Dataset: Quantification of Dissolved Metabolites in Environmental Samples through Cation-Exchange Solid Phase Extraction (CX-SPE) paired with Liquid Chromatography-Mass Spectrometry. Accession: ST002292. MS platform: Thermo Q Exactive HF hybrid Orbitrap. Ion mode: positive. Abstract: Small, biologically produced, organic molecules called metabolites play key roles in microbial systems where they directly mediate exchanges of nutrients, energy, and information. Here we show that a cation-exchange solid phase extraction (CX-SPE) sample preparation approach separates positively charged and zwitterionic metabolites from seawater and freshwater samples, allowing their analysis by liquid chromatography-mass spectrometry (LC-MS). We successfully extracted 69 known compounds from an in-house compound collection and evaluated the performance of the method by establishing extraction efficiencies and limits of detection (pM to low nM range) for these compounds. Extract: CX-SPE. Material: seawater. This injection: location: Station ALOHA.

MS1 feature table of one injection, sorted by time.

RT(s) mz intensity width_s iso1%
595 97.065 2.3e4 66 -
595 397.580 2.2e4 12 -
595 150.092 1.8e4 9 -
595 141.077 1.7e4 8 -
596 268.118 2.4e4 23 -
596 171.077 2.1e4 12 -
596 554.734 2.0e4 8 -
596 208.119 2.0e4 12 -
596 226.108 1.9e4 7 -
596 181.097 1.8e4 19 -
596 158.118 1.8e4 13 -
596 148.112 1.8e4 5 -
597 151.062 8.4e4 12 -
597 469.705 3.2e4 72 -
597 111.017 3.1e4 9 -
597 158.081 2.4e4 102 -
597 369.102 1.9e4 13 -
597 456.156 1.7e4 4 -
598 154.050 3.5e4 12 -
598 79.042 2.2e4 33 -
598 142.123 2.1e4 11 -
598 233.112 2.0e4 24 -
598 256.059 7.1e4 187 -
598 106.053 5.2e4 17 -
598 121.029 2.4e4 42 -
598 212.901 2.1e4 10 -
598 452.322 2.1e4 11 -
598 361.603 1.9e4 8 -
599 411.990 1.6e5 176 -
599 105.045 7.9e4 27 -
599 166.975 7.8e4 162 -
599 251.055 6.2e4 69 -
599 358.163 2.8e4 111 -
599 109.102 1.9e4 19 -
599 201.087 1.9e4 11 -
599 98.985 1.8e4 11 -
600 400.888 2.3e4 27 -
600 540.231 2.0e4 19 -
600 302.306 1.9e4 13 -
600 429.699 1.8e4 7 -
600 430.023 1.8e4 16 -
600 140.107 1.7e4 7 -
600 217.089 1.7e4 16 -
601 243.150 2.3e4 76 -
601 397.974 2.1e4 31 -
601 193.002 2.1e4 44 -
601 180.102 2.1e4 26 -
601 227.139 1.9e4 20 -
601 335.158 1.8e4 7 -
601 120.081 1.7e4 11 -
602 160.133 2.5e4 10 -
603 136.047 4.3e4 11 -
603 63.027 2.4e4 9 -
603 384.222 2.3e4 91 -
603 407.050 1.8e4 7 -
603 127.050 1.8e4 8 -
603 181.097 1.8e4 14 -
604 133.061 3.0e4 22 -
604 432.238 2.1e4 21 -
605 146.118 9.6e4 13 -
605 107.050 6.8e4 36 -
605 128.057 5.3e4 10 -
605 93.035 2.0e4 37 -
606 231.044 4.2e4 26 -
607 413.988 7.3e4 135 -
607 431.014 7.3e4 167 -
607 466.123 2.8e4 11 -
607 465.098 2.3e4 9 -
607 140.057 2.3e4 119 -
607 554.734 1.8e4 9 -
607 505.222 1.7e4 12 -
607 130.061 1.7e4 56 -
608 487.080 6.7e4 11 -
608 698.167 3.0e4 8 -
609 237.076 2.5e4 68 -
610 129.066 1.6e5 16 -
610 275.992 1.1e5 11 -
610 348.134 5.0e4 12 -
610 236.149 4.3e4 14 -
610 116.082 3.3e4 22 -
610 74.080 2.7e4 13 -
610 156.113 2.7e4 15 -
610 370.963 2.7e4 88 -
610 193.109 2.5e4 13 -
610 183.124 2.5e4 5 -
610 158.093 2.5e4 14 -
610 119.045 2.5e4 9 -
610 182.129 2.3e4 22 -
610 226.108 2.3e4 11 -
610 186.022 1.8e4 19 -
610 164.030 1.8e4 7 -
610 150.113 1.7e4 11 -
611 141.074 8.8e4 16 -
611 102.055 5.4e4 16 -
611 179.093 3.9e4 16 -
611 130.134 3.6e4 8 -
611 181.109 3.2e4 28 -
611 194.104 3.2e4 14 -
611 123.067 3.1e4 14 -
611 164.093 2.8e4 10 -
611 86.072 2.7e4 26 -
611 175.108 2.7e4 70 -
611 141.077 2.7e4 23 -
611 184.108 2.7e4 48 -
611 220.119 2.5e4 18 -
611 208.119 2.4e4 6 -
611 170.118 2.2e4 80 -
611 170.129 2.1e4 20 -
611 152.071 2.0e4 8 -
611 167.129 2.0e4 17 -
611 159.113 1.8e4 24 -
611 177.114 1.8e4 8 -
611 166.086 1.7e4 5 -
611 100.040 1.7e4 25 -
611 429.699 1.7e4 9 -
611 204.124 1.7e4 21 -
611 198.149 1.7e4 24 -
612 245.096 2.0e4 15 -
612 275.278 1.8e4 79 -
613 112.095 2.6e4 8 -
613 160.108 2.1e4 13 -
614 153.114 4.5e4 8 -
614 153.102 2.0e4 16 -
615 266.102 1.8e4 32 -
616 106.053 4.5e4 7 -
616 162.076 2.3e4 18 -
616 127.050 1.7e4 11 -
616 294.155 2.0e4 7 -
616 68.050 1.8e4 15 -
617 239.026 6.0e4 18 -
618 130.098 5.6e4 9 -
618 129.041 3.4e4 10 -
618 142.080 2.5e4 13 -
618 191.129 1.7e4 11 -
620 114.103 7.5e4 8 -
620 144.113 3.6e4 20 -
620 177.114 2.4e4 18 -
620 154.134 2.3e4 14 -
620 122.060 2.0e4 68 -
621 174.011 7.3e4 13 -
621 257.037 7.1e4 11 -
621 152.029 6.0e4 12 -
621 385.099 3.7e4 11 -
621 155.093 3.2e4 18 -
621 211.295 2.8e4 36 -
621 155.082 2.5e4 46 -
621 202.108 2.2e4 24 -
621 206.103 1.9e4 10 -
621 132.077 1.8e4 22 -
622 353.043 8.3e4 9 -
622 96.056 4.7e4 24 -
622 112.062 4.4e4 15 -
622 132.043 4.1e4 13 -
622 223.960 3.3e4 10 -
622 564.131 3.2e4 8 -
622 360.150 1.8e4 13 -
623 134.081 4.2e4 13 -
623 97.051 1.9e4 8 -
623 230.248 1.8e4 41 -
623 452.322 1.8e4 24 -
624 136.022 7.2e4 28 -
624 106.053 4.5e4 11 -
624 210.076 3.3e4 16 -
624 399.103 2.4e4 5 -
624 217.089 2.2e4 44 -
624 411.002 1.8e4 4 -
625 90.056 7.5e4 13 -
625 141.955 6.4e4 9 -
625 161.092 3.8e4 13 -
625 163.937 2.6e4 9 -
626 195.077 3.3e4 11 -
626 233.112 1.8e4 64 -
627 205.069 2.5e4 14 -
627 133.063 2.2e4 14 -
627 227.248 1.9e4 43 -
628 193.053 3.7e4 15 -
628 120.056 2.9e4 27 -
628 223.038 2.6e4 9 -
628 368.601 2.5e4 8 -
628 147.077 1.9e4 15 -
628 131.163 1.8e4 33 -
629 250.129 3.7e4 15 -
629 150.092 1.9e4 18 -
630 492.324 2.7e4 83 -
630 153.102 1.7e4 14 -
631 193.095 4.4e4 178 -
631 448.194 3.9e4 22 45
631 314.018 3.5e4 55 -
631 406.204 2.6e4 73 -
631 216.096 2.6e4 42 -
631 247.140 2.3e4 14 -
631 124.040 2.3e4 78 -
631 79.042 2.1e4 140 -
631 353.207 1.9e4 14 -
631 540.231 1.9e4 10 -
632 105.045 7.4e4 8 -
632 178.058 2.8e4 116 -
632 430.023 2.2e4 60 -
632 137.107 2.1e4 26 -
632 576.193 1.7e4 10 -
632 128.071 1.7e4 53 -
633 209.154 1.9e4 9 -
633 393.291 1.7e4 28 -
634 447.692 8.1e4 54 22
634 352.047 3.4e4 43 -
634 316.015 1.9e4 14 -
635 136.971 1.9e4 129 -
635 150.113 1.8e4 27 -
636 179.056 3.4e4 28 -
637 162.076 2.3e4 22 -
637 432.238 2.1e4 75 -
637 115.051 2.1e4 41 -
637 173.129 2.1e4 18 -
637 207.124 2.0e4 13 -
637 156.113 2.0e4 9 -
637 187.144 1.8e4 10 -
638 405.200 1.3e5 202 -
638 257.150 4.5e4 237 -
638 189.087 2.7e4 14 -
638 143.154 2.0e4 119 -
638 369.102 1.8e4 15 -
639 212.033 1.3e5 193 -
639 105.045 7.9e4 13 -
639 203.103 4.3e4 32 -
639 176.128 2.2e4 14 -
639 152.071 1.9e4 9 -
639 100.040 1.8e4 44 -
639 351.992 1.8e4 26 -
639 136.076 1.7e4 161 -
639 490.709 1.7e4 9 -
640 504.125 1.9e4 16 -
642 368.601 1.7e4 7 -
643 158.077 5.0e4 30 -
645 131.126 1.7e4 17 -
645 151.050 1.7e4 37 -
645 94.042 1.7e4 13 -
647 475.705 2.4e4 50 -
648 252.025 3.6e4 232 -
648 181.097 2.1e4 36 -
648 85.040 1.7e4 24 -
649 114.103 1.1e5 4 -
649 141.074 8.5e4 4 -
649 153.114 6.0e4 6 -
649 137.082 5.7e4 4 -
649 139.098 4.7e4 6 -
649 169.109 4.4e4 5 -
649 88.096 3.3e4 4 -
649 181.109 3.2e4 4 -
649 123.067 3.2e4 14 -
649 170.129 2.9e4 19 -
649 156.113 2.6e4 10 -
649 144.113 2.4e4 10 -
649 202.108 2.3e4 18 -
649 137.108 2.2e4 12 -
649 116.082 2.2e4 27 -
649 230.150 2.1e4 234 -
649 182.129 2.1e4 9 -
649 138.055 2.0e4 12 -
649 120.056 2.0e4 16 -
649 192.124 1.9e4 10 -
649 175.098 1.9e4 35 -
649 130.134 1.8e4 14 -
651 146.081 2.5e4 8 -
652 233.124 2.4e4 11 -
652 207.124 1.8e4 19 -
652 148.112 1.8e4 27 -
653 155.043 3.8e4 23 -
654 132.066 3.5e4 17 -
654 266.173 1.9e4 27 -
655 133.061 7.0e4 25 -
655 316.189 2.1e4 146 -
655 91.059 1.9e4 11 -
655 335.158 1.7e4 10 -
656 137.038 4.0e4 14 -
656 397.399 1.9e4 43 -
656 470.207 1.9e4 6 -
657 196.061 3.1e4 17 -
658 170.097 1.8e4 8 -
659 206.103 2.5e4 29 -
661 179.065 3.3e4 115 -
663 176.140 2.0e4 84 -
663 215.103 1.8e4 14 -
663 88.096 1.8e4 7 -
665 179.074 1.2e5 12 15
666 274.996 3.1e4 10 -
666 89.035 2.1e4 9 -
667 177.025 1.7e4 10 -
668 181.109 1.7e4 8 -
669 169.059 2.6e4 22 -
669 160.108 2.0e4 50 -
669 134.081 1.8e4 17 -
669 108.081 1.8e4 66 -
669 170.129 1.7e4 30 -
669 177.114 1.7e4 31 -
670 130.050 1.2e5 22 -
670 84.045 4.5e4 27 -
670 225.087 2.0e4 18 -
672 171.077 1.8e4 17 -
672 149.060 1.8e4 40 -
672 250.178 1.7e4 38 -
672 378.863 1.7e4 20 -
673 159.113 1.8e4 56 -
677 216.096 2.0e4 28 -
677 353.207 1.7e4 7 -
677 338.870 1.7e4 13 -
678 112.040 1.8e4 114 -
679 151.062 5.6e4 11 -
679 397.399 1.8e4 21 -
680 141.074 4.0e4 13 -
680 169.109 2.9e4 13 -
680 100.051 2.4e4 31 -
680 144.113 2.4e4 9 -
680 130.134 2.3e4 11 -
680 155.093 1.9e4 23 -
680 179.093 1.7e4 6 -
682 128.118 2.7e4 9 -
682 99.067 2.3e4 7 -
682 181.109 2.0e4 12 -
683 99.092 6.1e4 15 -
683 114.103 5.5e4 12 -
683 431.033 5.3e4 20 -
683 130.098 5.0e4 7 -
683 102.067 4.7e4 12 -
683 156.113 2.8e4 15 -
683 153.114 2.8e4 25 -
683 112.095 2.5e4 13 -
683 139.098 2.0e4 12 -
683 116.082 1.9e4 9 -
683 184.108 1.9e4 8 -
683 86.072 1.8e4 12 -
683 102.075 1.7e4 7 -
684 453.015 4.6e4 20 -
684 224.100 1.9e4 192 -
685 140.034 2.7e4 107 -
685 564.144 2.7e4 20 -
685 108.056 1.9e4 77 -
686 376.041 3.4e4 18 -
686 355.060 2.9e4 20 -
686 608.108 2.5e4 19 -
687 474.997 3.6e4 20 -
688 397.020 1.2e5 18 -
688 352.059 4.9e4 18 -
688 419.001 3.8e4 17 -
689 586.126 2.2e4 21 -
690 141.047 5.2e4 26 -
691 133.064 2.5e4 67 -
694 291.069 1.9e4 46 -
694 216.095 1.9e4 14 -
695 233.112 1.7e4 23 -
696 64.017 1.3e5 402 -
696 210.998 2.7e4 17 -
696 225.087 2.5e4 17 -
697 150.014 4.3e4 20 -
697 88.040 2.0e4 36 -
701 275.278 1.7e4 48 -
704 413.267 2.1e4 64 -
706 102.067 7.3e4 5 -
706 130.098 6.4e4 3 -
706 99.092 6.3e4 6 -
706 114.103 5.8e4 3 -
706 128.118 4.2e4 3 -
706 116.082 3.0e4 6 -
706 139.098 2.6e4 7 -
706 170.093 2.6e4 6 -
706 167.093 2.4e4 48 -
706 156.113 2.4e4 5 -
706 137.082 2.3e4 8 -
706 100.051 2.2e4 9 -
706 141.074 2.0e4 5 -
706 153.077 1.9e4 42 -
706 147.077 1.8e4 24 -
706 184.108 1.8e4 6 -
707 432.238 1.9e4 71 -
709 132.077 4.9e4 11 -
710 117.066 8.8e4 13 -
710 103.051 7.7e4 10 -
710 120.004 2.7e4 14 -
711 130.050 9.9e4 15 -
711 84.045 8.8e4 17 -
711 87.045 3.3e4 13 -
712 192.025 5.3e4 15 -
714 102.055 3.3e4 21 -
714 214.006 3.2e4 16 -
714 253.999 2.2e4 15 -
716 161.129 4.6e4 161 -
717 365.106 6.3e4 57 -
717 195.123 2.1e4 6 -
718 133.064 1.7e4 23 -
718 722.510 1.7e4 45 -
719 218.937 7.7e4 78 -
719 131.163 2.0e4 113 -
719 242.223 1.8e4 44 -
720 148.097 2.1e4 41 -
721 322.911 2.4e4 108 -
722 278.903 9.9e4 78 -
723 300.885 5.8e4 86 -
724 322.867 2.3e4 73 -
724 396.917 1.8e4 72 -
725 294.952 5.0e4 220 -
725 198.085 3.8e4 14 -
